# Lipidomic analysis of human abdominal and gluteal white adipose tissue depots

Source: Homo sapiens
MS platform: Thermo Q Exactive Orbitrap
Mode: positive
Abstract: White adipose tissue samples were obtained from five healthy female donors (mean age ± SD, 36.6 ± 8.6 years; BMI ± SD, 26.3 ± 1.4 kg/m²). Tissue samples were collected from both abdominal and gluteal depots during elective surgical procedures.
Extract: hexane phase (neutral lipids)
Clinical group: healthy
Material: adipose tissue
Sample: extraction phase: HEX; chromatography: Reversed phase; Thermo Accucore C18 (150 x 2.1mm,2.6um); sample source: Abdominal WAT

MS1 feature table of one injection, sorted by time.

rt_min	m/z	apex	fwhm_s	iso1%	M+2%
32.67	786.8258	4.0e5	11	-	-
32.67	854.8128	3.2e5	11	-	-
32.67	880.8213	2.7e5	13	-	-
32.67	310.9132	2.7e5	8	-	-
32.67	807.8232	2.2e5	11	-	-
32.67	257.1364	2.2e5	24	-	-
32.67	255.9784	2.1e5	8	-	-
32.67	492.8849	1.6e5	8	-	-
32.67	257.1472	1.3e5	13	-	-
32.67	917.7988	9.7e4	40	-	-
32.67	748.8562	9.3e4	16	-	-
32.71	300.8958	1.5e6	13	-	-
32.71	368.8833	1.2e6	16	-	-
32.71	436.8712	1.2e6	16	-	-
32.71	504.8590	1.0e6	13	-	-
32.71	572.8465	8.5e5	13	-	-
32.71	640.8339	6.8e5	13	-	-
32.71	708.8212	5.7e5	13	-	-
32.71	776.8083	5.0e5	13	-	-
32.71	844.7956	4.0e5	13	-	-
32.71	912.7823	3.6e5	13	-	-
32.71	272.9449	3.3e5	27	-	-
32.71	980.7700	2.7e5	8	-	-
32.71	399.1787	2.0e5	19	-	-
32.71	739.8355	1.7e5	11	-	-
32.71	340.9300	1.6e5	152	-	-
32.71	384.8574	1.3e5	16	-	-
32.71	452.8453	1.3e5	16	-	-
32.71	316.8699	1.1e5	19	-	-
32.71	588.8204	1.0e5	13	-	-
32.75	544.8949	1.6e5	27	-	-
32.75	612.8825	1.4e5	16	-	-
32.75	816.8449	1.1e5	13	-	-
32.75	680.8688	1.0e5	16	-	-
32.80	408.9202	2.3e5	27	-	-
32.80	476.9076	1.6e5	27	-	-
32.80	646.7893	1.2e5	13	-	-
32.80	714.7785	1.2e5	13	-	-
32.80	292.1719	1.1e5	16	-	-
32.80	782.7663	8.0e4	11	-	-
32.80	252.1601	7.7e4	41	-	-
32.80	314.0981	7.7e4	13	-	-
32.80	293.1745	4.7e4	27	-	-
32.84	442.8279	2.5e5	19	-	-
32.84	510.8158	2.0e5	16	-	-
32.84	578.8036	1.7e5	16	-	-
32.84	550.8526	1.1e5	16	-	-
32.84	618.8399	8.4e4	13	-	-
32.84	686.8264	8.0e4	13	-	-
32.84	682.2313	6.3e4	54	-	-
32.84	652.7477	6.3e4	11	-	-
32.84	252.1236	5.2e4	35	-	-
32.84	453.8619	5.1e4	11	-	-
32.84	584.7602	5.0e4	11	-	-
32.84	255.0636	4.4e4	13	-	-
32.89	306.8524	4.0e5	19	-	-
32.89	374.8400	2.7e5	19	-	-
32.89	346.8892	1.6e5	19	-	-
32.89	414.8775	1.3e5	19	-	-
32.89	482.8651	1.1e5	16	-	-
32.89	254.1393	1.1e5	49	-	-
32.89	634.8177	8.5e4	13	-	-
32.89	702.8048	6.9e4	11	-	-
32.89	516.7726	6.8e4	13	-	-
32.89	664.6206	6.7e4	46	-	-
32.89	488.8220	6.3e4	11	-	-
32.89	629.4008	6.2e4	27	-	-
32.89	655.8158	6.2e4	33	-	-
32.89	664.8214	6.0e4	49	-	-
32.89	682.4324	5.9e4	46	-	-
32.89	673.4264	5.6e4	41	-	-
32.89	586.3756	5.5e4	46	-	-
32.89	691.2373	5.5e4	63	-	-
32.89	571.6999	4.3e4	22	-	-
32.89	287.2417	3.8e4	44	-	-
32.89	267.1596	3.2e4	114	-	-
32.93	284.8705	3.1e5	24	-	-
32.93	424.8979	2.1e5	22	-	-
32.93	498.8422	1.6e5	19	-	-
32.93	278.9015	1.5e5	24	-	-
32.93	404.8202	1.5e5	22	-	-
32.93	426.8024	1.2e5	16	-	-
32.93	566.8298	1.2e5	19	-	-
32.93	352.8458	1.0e5	19	-	-
32.93	572.7864	7.5e4	14	-	-
32.93	593.7130	7.1e4	30	-	-
32.93	420.8343	7.0e4	19	-	-
32.93	629.6002	5.7e4	27	-	-
32.93	640.7740	5.6e4	11	-	-
32.93	601.0503	5.3e4	41	-	-
32.93	623.2301	5.3e4	79	-	-
32.93	620.5948	5.1e4	30	-	-
32.93	637.9059	5.0e4	22	-	-
32.93	270.9716	5.0e4	38	-	-
32.93	726.2579	4.9e4	57	-	-
32.93	708.7615	4.9e4	11	-	-
32.93	556.8094	4.8e4	11	-	-
32.93	726.4583	4.7e4	65	-	-
32.93	578.7435	4.5e4	14	-	-
32.93	656.2167	4.5e4	16	-	-
32.93	571.5322	4.4e4	30	-	-
32.93	578.8704	4.3e4	52	-	-
32.93	502.7898	4.0e4	11	-	-
32.98	262.8886	2.4e5	30	-	-
32.98	430.8545	2.2e5	22	-	-
32.98	382.8381	1.3e5	22	-	-
32.98	504.7990	1.1e5	19	-	-
32.98	623.0633	6.8e4	24	-	-
32.98	638.2054	5.9e4	30	-	-
32.98	608.2205	5.7e4	68	96	-
32.98	699.8420	5.6e4	46	-	-
32.98	544.8361	5.4e4	24	-	-
32.98	510.7554	5.4e4	16	-	-
32.98	708.6465	5.2e4	44	-	-
32.98	690.8346	4.7e4	33	-	-
32.98	717.6528	4.7e4	46	-	-
32.98	538.8791	4.5e4	16	-	-
32.98	300.8445	3.7e4	16	-	-
32.98	652.5820	3.6e4	14	-	-
32.98	550.7925	3.6e4	14	-	-
32.98	826.2677	3.3e4	14	-	-
32.98	682.0309	3.0e4	27	-	-
33.02	368.8231	2.0e5	30	-	-
33.02	436.8110	1.4e5	22	-	-
33.02	470.8919	6.3e4	27	-	-
33.02	630.2337	5.8e4	68	-	-
33.02	330.8635	5.4e4	22	-	-
33.02	691.0368	5.3e4	65	-	-
33.02	601.2172	5.1e4	24	-	-
33.02	628.8001	5.0e4	27	-	-
33.02	378.8406	4.5e4	54	-	-
33.02	848.2810	4.3e4	30	-	-
33.02	562.7164	3.7e4	11	-	-
33.02	453.8010	2.9e4	16	-	-
33.07	402.9034	1.1e5	44	-	-
33.07	476.8485	7.8e4	24	-	-
33.07	408.8609	7.1e4	30	-	-
33.07	593.5454	6.3e4	52	-	-
33.07	637.7381	5.4e4	103	-	-
33.07	482.8052	5.0e4	22	-	-
33.07	414.8172	4.8e4	16	-	-
33.07	708.8481	4.3e4	46	-	-
33.07	540.7348	4.1e4	19	-	-
33.07	447.8448	4.0e4	16	-	-
33.07	634.7577	3.9e4	14	-	-
33.07	906.8459	3.7e4	95	-	-
33.07	294.2151	3.7e4	46	-	-
33.07	622.8441	3.6e4	11	-	-
33.07	793.6767	3.5e4	49	-	-
33.07	488.3599	3.3e4	22	-	-
33.07	653.5564	3.1e4	90	-	-
33.07	263.1647	3.0e4	82	-	-
33.07	360.8932	2.8e4	16	-	-
33.07	782.6504	2.5e4	14	-	-
33.11	346.8411	1.0e5	44	-	-
33.11	420.7842	8.4e4	27	-	-
33.11	498.7819	6.9e4	33	-	-
33.11	615.5579	6.8e4	74	-	-
33.11	566.7695	6.5e4	25	-	-
33.11	398.8025	6.1e4	46	-	-
33.11	622.8961	5.4e4	49	-	-
33.11	735.0628	5.0e4	52	-	-
33.11	752.8740	4.8e4	46	-	-
33.11	606.8037	3.8e4	84	-	-
33.11	608.0534	3.7e4	46	-	-
33.11	612.7614	3.2e4	19	-	-
33.11	458.8609	3.0e4	19	-	-
33.11	752.6051	3.0e4	16	-	-
33.16	593.3787	6.0e4	44	-	-
33.16	659.9190	5.3e4	19	-	-
33.16	752.6747	5.2e4	71	-	-
33.16	615.7257	5.1e4	60	-	-
33.20	300.0248	6.4e4	60	-	-
33.20	579.0369	5.2e4	35	-	-
33.20	381.8992	4.1e4	41	-	-
33.20	713.6133	3.0e4	103	-	-
33.20	329.2523	2.8e4	38	-	-
33.25	430.7938	1.2e5	66	-	-
33.25	334.9155	1.1e5	74	-	-
33.25	307.9547	6.2e4	60	-	-
33.25	326.9857	5.6e4	71	-	-
33.25	338.9116	5.1e4	79	-	-
33.25	700.0430	4.8e4	24	-	-
33.25	279.0329	4.6e4	87	-	-
33.25	630.5672	4.4e4	74	-	-
33.25	673.8271	4.1e4	35	-	-
33.25	628.7400	3.9e4	33	-	-
33.25	622.7289	3.8e4	30	-	-
33.25	417.8477	3.7e4	41	-	-
33.25	376.8211	3.5e4	41	-	-
33.25	310.8529	3.5e4	63	-	-
33.25	400.9298	3.4e4	30	-	-
33.25	279.1961	3.2e4	71	-	-
33.25	630.0663	3.2e4	11	-	-
33.25	463.8907	2.9e4	22	-	-
33.25	358.8828	2.8e4	16	-	-
33.29	532.8622	4.6e4	60	-	-
33.29	357.9556	4.5e4	76	-	-
33.29	280.9937	4.2e4	46	-	-
33.29	645.2438	3.5e4	33	-	-
